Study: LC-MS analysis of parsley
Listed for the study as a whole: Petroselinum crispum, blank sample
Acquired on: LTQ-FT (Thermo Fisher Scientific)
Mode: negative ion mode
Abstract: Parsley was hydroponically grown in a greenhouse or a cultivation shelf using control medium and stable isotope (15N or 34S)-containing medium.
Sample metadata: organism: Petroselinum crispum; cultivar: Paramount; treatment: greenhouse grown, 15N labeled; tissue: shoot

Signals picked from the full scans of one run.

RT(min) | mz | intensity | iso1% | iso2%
58.65 | 1037.2913 | 2.3e4 | - | -
58.65 | 801.1838 | 1.1e4 | - | -
58.72 | 587.1401 | 3.4e4 | 27 | -
58.72 | 1291.3222 | 1.7e4 | 54 | -
58.72 | 915.2721 | 1.0e4 | - | -
58.80 | 857.2489 | 8.3e4 | 45 | -
58.80 | 963.3272 | 3.7e4 | 54 | -
58.80 | 1009.3334 | 3.3e4 | - | -
58.80 | 813.2595 | 1.8e4 | - | -
58.89 | 903.3078 | 4.7e4 | 52 | 19
58.89 | 643.2627 | 2.0e4 | - | -
58.89 | 995.2845 | 1.1e4 | - | -
58.98 | 949.3140 | 3.5e4 | 59 | -
58.98 | 677.2690 | 3.3e4 | - | -
58.98 | 819.2698 | 1.3e4 | 47 | -
59.06 | 669.3857 | 5.2e4 | 39 | -
59.06 | 673.3071 | 3.8e4 | - | -
59.15 | 1231.3486 | 4.4e4 | 63 | 29
59.25 | 779.1828 | 6.0e4 | - | -
59.25 | 637.1534 | 1.2e4 | - | -
59.33 | 831.2322 | 1.7e4 | - | -
59.42 | 689.2082 | 1.4e5 | 35 | -
59.42 | 1087.3070 | 5.3e4 | 60 | -
59.42 | 291.1816 | 1.4e4 | - | -
59.50 | 333.1921 | 4.7e4 | - | -
59.50 | 755.3846 | 3.6e4 | 39 | -
59.50 | 599.2705 | 2.2e4 | 32 | -
59.50 | 843.2694 | 1.5e4 | - | -
59.50 | 647.2665 | 1.2e4 | 43 | -
59.50 | 782.7376 | 1.2e4 | - | -
59.59 | 763.2074 | 3.9e4 | 39 | -
59.59 | 577.2869 | 1.4e4 | - | -
59.59 | 859.2607 | 1.1e4 | - | -
59.59 | 615.2665 | 1.0e4 | - | -
59.59 | 719.2197 | 1.0e4 | - | -
59.69 | 1173.3072 | 1.4e5 | 64 | -
59.69 | 943.2670 | 5.5e4 | - | -
59.69 | 767.1822 | 1.9e4 | - | -
59.69 | 745.1939 | 1.2e4 | 43 | -
59.78 | 799.2436 | 3.0e4 | 49 | -
59.78 | 937.3128 | 2.6e4 | 48 | -
59.78 | 845.2517 | 2.2e4 | - | -
59.78 | 1176.3162 | 1.1e4 | - | -
59.86 | 349.0932 | 2.9e4 | 18 | -
59.86 | 367.1035 | 2.3e4 | 21 | -
59.86 | 469.1510 | 2.2e4 | 23 | -
59.86 | 163.0402 | 1.9e4 | - | -
59.86 | 611.0498 | 1.6e4 | 41 | -
59.86 | 1089.3146 | 1.1e4 | - | -
59.86 | 595.0865 | 1.1e4 | - | -
59.94 | 841.2573 | 1.0e4 | - | -
60.03 | 667.1661 | 2.6e4 | - | -
60.10 | 737.3590 | 4.6e4 | 34 | -
60.10 | 925.4799 | 3.6e4 | 48 | -
60.10 | 765.2237 | 2.7e4 | - | -
60.10 | 307.1190 | 2.0e4 | - | -
60.10 | 691.3564 | 1.5e4 | - | -
60.17 | 858.2522 | 1.7e4 | - | -
60.17 | 931.3223 | 1.5e4 | - | -
60.17 | 533.2028 | 1.1e4 | - | -
60.25 | 447.1299 | 1.0e4 | - | -
60.31 | 1175.3144 | 3.6e4 | - | -
60.31 | 615.6728 | 2.0e4 | - | -
60.31 | 599.1772 | 1.0e4 | - | -
60.49 | 681.2136 | 9.9e3 | - | -
60.59 | 647.2655 | 1.4e5 | 39 | -
60.59 | 663.2602 | 2.4e4 | - | -
60.59 | 985.2733 | 1.1e4 | - | -
60.68 | 1221.4594 | 1.1e4 | - | -
60.76 | 759.3084 | 2.2e4 | 40 | -
60.82 | 799.2438 | 2.2e4 | 43 | -
60.82 | 845.2499 | 2.0e4 | 50 | -
60.89 | 586.1508 | 3.6e4 | - | -
60.89 | 564.1558 | 3.2e4 | 60 | -
60.89 | 933.3191 | 2.9e4 | 53 | 17
60.89 | 533.2030 | 1.1e4 | 37 | -
60.96 | 695.2343 | 1.0e4 | - | -
60.96 | 631.2352 | 1.0e4 | - | -
61.09 | 747.2115 | 1.2e4 | 44 | -
61.18 | 651.1354 | 8.4e4 | 33 | 9
61.18 | 359.2077 | 2.6e4 | 17 | -
61.47 | 513.6421 | 2.3e4 | - | -
61.47 | 535.1352 | 1.1e4 | 59 | -
61.54 | 933.3382 | 3.9e4 | 51 | 16
61.61 | 441.2492 | 3.0e4 | 22 | -
61.61 | 813.2238 | 2.4e4 | 45 | -
61.61 | 487.2550 | 1.2e4 | - | -
61.69 | 793.4376 | 8.1e4 | 48 | -
61.69 | 839.4436 | 2.3e4 | 44 | -
61.86 | 855.3857 | 1.3e5 | 44 | 12
61.86 | 809.3796 | 3.4e4 | 35 | -
62.26 | 557.2598 | 5.6e4 | 29 | -
62.33 | 441.2493 | 2.0e4 | 25 | -
62.33 | 307.1187 | 1.2e4 | - | -
62.56 | 1115.4992 | 6.2e4 | - | -
62.77 | 242.1764 | 5.0e4 | 12 | -
62.85 | 1009.3308 | 1.3e4 | - | -
62.92 | 843.2128 | 1.2e4 | 46 | -
62.98 | 813.3535 | 1.2e4 | - | -
63.24 | 643.2606 | 1.9e4 | 34 | -
63.38 | 1035.4844 | 1.3e5 | 53 | 22
63.38 | 541.1348 | 1.4e4 | 29 | -
63.46 | 269.0458 | 9.4e4 | 16 | -
63.46 | 1034.4892 | 1.5e4 | - | -
63.61 | 1115.2686 | 1.1e4 | - | -
63.94 | 761.2076 | 6.0e4 | 43 | 15
64.00 | 795.2500 | 4.6e4 | 43 | 11
64.00 | 663.2603 | 2.8e4 | 36 | -
64.00 | 661.2436 | 1.2e4 | 57 | -
64.00 | 751.2620 | 1.0e4 | 40 | -
64.07 | 1004.4822 | 1.6e4 | - | -
64.14 | 913.4259 | 2.5e4 | - | -
64.24 | 1005.4750 | 1.4e5 | 52 | -
64.24 | 926.4461 | 4.1e4 | - | -
64.34 | 703.1662 | 1.1e5 | 40 | 21
64.34 | 659.1765 | 1.9e4 | 41 | -
64.43 | 1117.5279 | 3.5e4 | 52 | -
64.59 | 617.1664 | 3.2e4 | 41 | -
64.59 | 1195.5633 | 1.0e4 | 67 | -
64.92 | 761.2073 | 4.3e4 | 42 | 12
65.07 | 363.1813 | 4.5e4 | 23 | -
65.07 | 559.2760 | 1.4e4 | 35 | -
65.07 | 513.2703 | 1.3e4 | - | -
65.16 | 955.4912 | 1.6e4 | - | -
65.25 | 885.4194 | 3.3e4 | - | -
65.25 | 1143.4815 | 1.4e4 | 62 | -
65.34 | 703.1662 | 9.2e4 | 38 | 11
65.34 | 659.1767 | 1.6e4 | - | -
65.50 | 535.2497 | 2.6e4 | 37 | 12
65.57 | 647.3278 | 8.9e4 | 35 | -
65.57 | 397.1349 | 1.1e4 | - | -
65.63 | 617.1670 | 2.4e4 | - | -
65.63 | 809.2293 | 1.2e4 | - | -
65.72 | 913.4149 | 1.2e4 | - | -
65.80 | 1117.5271 | 2.4e4 | 63 | -
65.80 | 559.2757 | 1.1e4 | - | -
65.89 | 1029.4898 | 2.6e4 | - | -
65.89 | 899.4389 | 1.5e4 | 43 | -
65.95 | 655.2552 | 1.4e4 | 34 | -
66.01 | 481.2571 | 1.8e4 | 25 | -
66.08 | 927.4310 | 4.4e4 | 49 | 19
66.25 | 975.4652 | 2.2e4 | 46 | 19
66.32 | 933.4228 | 1.1e4 | - | -
66.46 | 1035.4841 | 3.3e4 | 51 | -
66.54 | 1017.4761 | 8.0e4 | 53 | 21
66.54 | 859.2813 | 6.1e4 | 48 | 17
66.75 | 693.3333 | 2.3e4 | 35 | -
66.83 | 817.4179 | 1.1e4 | 45 | 19
67.04 | 703.1661 | 3.9e4 | 41 | 11
67.04 | 659.1770 | 1.1e4 | 40 | -
67.14 | 929.4583 | 4.6e4 | 49 | -
67.22 | 803.4056 | 6.2e4 | 44 | 13
67.22 | 867.4209 | 1.9e4 | 46 | 16
67.33 | 955.4239 | 4.0e4 | 52 | -
67.33 | 849.4109 | 3.8e4 | 45 | 15
67.33 | 855.4084 | 1.5e4 | - | -
67.44 | 1143.5375 | 1.0e4 | 59 | -
67.57 | 837.4095 | 1.0e4 | 38 | -
67.62 | 883.4165 | 4.4e4 | 45 | 16
67.67 | 635.2913 | 1.8e4 | 33 | -
67.72 | 989.4799 | 8.2e4 | 54 | 21
67.72 | 1007.4900 | 1.5e4 | 60 | -
67.77 | 841.4304 | 2.8e4 | 47 | 20
68.43 | 1063.5155 | 2.6e4 | 54 | 21
68.43 | 869.4249 | 1.2e4 | 57 | -
68.51 | 285.1262 | 2.1e4 | 15 | -
68.80 | 1361.9813 | 2.1e4 | - | -
68.80 | 585.2281 | 1.3e4 | - | -
68.97 | 927.4437 | 1.2e4 | 53 | -
69.22 | 695.3495 | 5.0e4 | 38 | -
69.22 | 901.3945 | 2.4e4 | 50 | 20
69.22 | 649.3433 | 1.5e4 | 34 | -
69.29 | 309.0438 | 1.3e4 | 15 | -
69.37 | 955.4748 | 6.4e4 | 56 | 22
69.37 | 1063.5159 | 2.4e4 | 52 | 25
69.37 | 1033.5071 | 2.1e4 | 54 | 23
69.37 | 229.0872 | 1.3e4 | 19 | -
69.37 | 651.4097 | 1.1e4 | 37 | -
69.55 | 1095.5422 | 1.2e4 | 54 | -
69.55 | 883.4405 | 1.0e4 | - | -
69.64 | 687.3591 | 1.2e4 | 38 | -
70.06 | 613.3221 | 7.3e4 | 33 | 8
70.06 | 635.2912 | 2.1e4 | 34 | -
70.06 | 659.3277 | 1.5e4 | 38 | -
70.31 | 1033.5069 | 1.5e4 | 58 | 33
70.37 | 551.2347 | 6.7e4 | 35 | 8
70.37 | 923.3120 | 2.1e4 | 52 | 16
70.37 | 309.0675 | 1.6e4 | - | -
70.37 | 325.1844 | 1.1e4 | - | -
70.62 | 955.4743 | 5.6e4 | 55 | -
70.73 | 649.3069 | 5.7e4 | 35 | 11
70.97 | 289.1083 | 1.1e4 | 23 | -
71.29 | 585.2277 | 2.3e4 | 35 | -
71.29 | 1095.5414 | 1.2e4 | 50 | -
71.60 | 923.3119 | 1.1e5 | 55 | 18
71.74 | 1045.5074 | 1.5e4 | 51 | 26
71.74 | 347.1867 | 1.4e4 | 20 | -
71.88 | 909.3333 | 1.2e4 | 57 | -
72.05 | 423.2519 | 2.1e4 | - | -
72.11 | 397.1354 | 4.1e4 | 16 | -
